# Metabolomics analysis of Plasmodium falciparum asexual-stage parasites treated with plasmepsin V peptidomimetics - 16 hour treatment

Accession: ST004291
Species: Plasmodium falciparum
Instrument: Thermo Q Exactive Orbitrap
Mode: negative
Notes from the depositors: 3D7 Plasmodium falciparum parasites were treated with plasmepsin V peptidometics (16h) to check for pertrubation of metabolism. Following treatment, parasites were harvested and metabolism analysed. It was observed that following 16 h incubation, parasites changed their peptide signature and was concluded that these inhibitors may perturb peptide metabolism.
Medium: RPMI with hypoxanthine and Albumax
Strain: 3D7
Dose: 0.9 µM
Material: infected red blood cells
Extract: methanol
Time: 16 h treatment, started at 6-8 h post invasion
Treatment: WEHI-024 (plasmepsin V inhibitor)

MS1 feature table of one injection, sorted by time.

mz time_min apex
100.978 8.67 1.0e5
325.904 8.67 8.0e4
979.343 8.69 7.4e4
207.953 8.71 3.5e5
188.925 8.71 2.1e5
694.808 8.71 1.1e5
269.928 8.71 8.7e4
284.267 8.71 7.9e4
866.719 8.72 1.1e5
813.736 8.72 8.7e4
667.423 8.72 7.4e4
648.118 8.72 7.1e4
754.085 8.74 1.7e5
683.441 8.75 2.3e5
707.772 8.75 1.4e5
674.798 8.75 1.3e5
228.889 8.75 1.2e5
188.972 8.77 2.0e5
188.911 8.77 1.6e5
122.977 8.77 1.4e5
228.895 8.77 1.3e5
122.953 8.77 1.3e5
699.482 8.77 1.2e5
100.998 8.77 1.0e5
228.901 8.77 9.6e4
100.994 8.77 9.4e4
1089.638 8.77 8.3e4
783.464 8.77 8.2e4
166.982 8.77 6.9e4
294.967 8.77 6.0e4
188.962 8.78 1.2e5
206.970 8.78 8.3e4
1003.672 8.78 7.4e4
188.954 8.80 2.0e5
845.230 8.80 9.8e4
239.140 8.80 7.1e4
1056.651 8.80 6.6e4
167.961 8.82 2.1e5
780.761 8.82 1.3e5
100.979 8.82 1.1e5
876.692 8.82 5.3e4
719.765 8.83 9.4e4
548.826 8.83 7.7e4
146.980 8.85 1.3e5
122.951 8.86 1.1e5
141.982 8.86 9.6e4
227.202 8.86 8.5e4
972.683 8.86 7.1e4
357.908 8.86 6.3e4
950.691 8.88 1.8e5
966.013 8.88 1.2e5
168.962 8.88 9.5e4
547.829 8.88 9.0e4
170.997 8.88 8.3e4
124.002 8.88 7.8e4
163.994 8.88 6.5e4
125.900 8.89 1.3e5
100.979 8.89 1.1e5
652.791 8.89 9.8e4
124.972 8.91 1.9e5
228.913 8.91 1.2e5
944.024 8.91 1.1e5
130.051 8.91 8.7e4
667.424 8.91 7.4e4
641.825 8.91 6.7e4
224.166 8.93 1.3e5
100.992 8.93 9.4e4
724.774 8.93 7.2e4
381.107 8.94 1.5e5
716.790 8.94 1.1e5
1120.631 8.94 8.8e4
746.757 8.94 6.5e4
110.976 8.94 6.4e4
312.011 8.97 1.4e5
610.826 8.97 1.0e5
758.778 8.99 1.2e5
739.263 8.99 8.2e4
339.200 8.99 7.1e4
767.417 9.00 1.6e5
621.816 9.00 1.6e5
679.506 9.00 1.1e5
206.047 9.02 1.8e5
674.799 9.02 1.3e5
171.033 9.02 8.9e4
101.061 9.02 7.3e4
738.114 9.02 7.1e4
749.763 9.04 1.1e5
100.992 9.04 8.6e4
334.918 9.04 6.2e4
983.675 9.05 2.1e5
1142.617 9.05 1.2e5
686.280 9.05 9.8e4
580.314 9.05 8.9e4
972.684 9.05 7.8e4
633.301 9.05 7.7e4
746.757 9.05 6.7e4
357.907 9.05 6.6e4
122.977 9.07 1.2e5
895.369 9.07 1.2e5
188.911 9.07 1.2e5
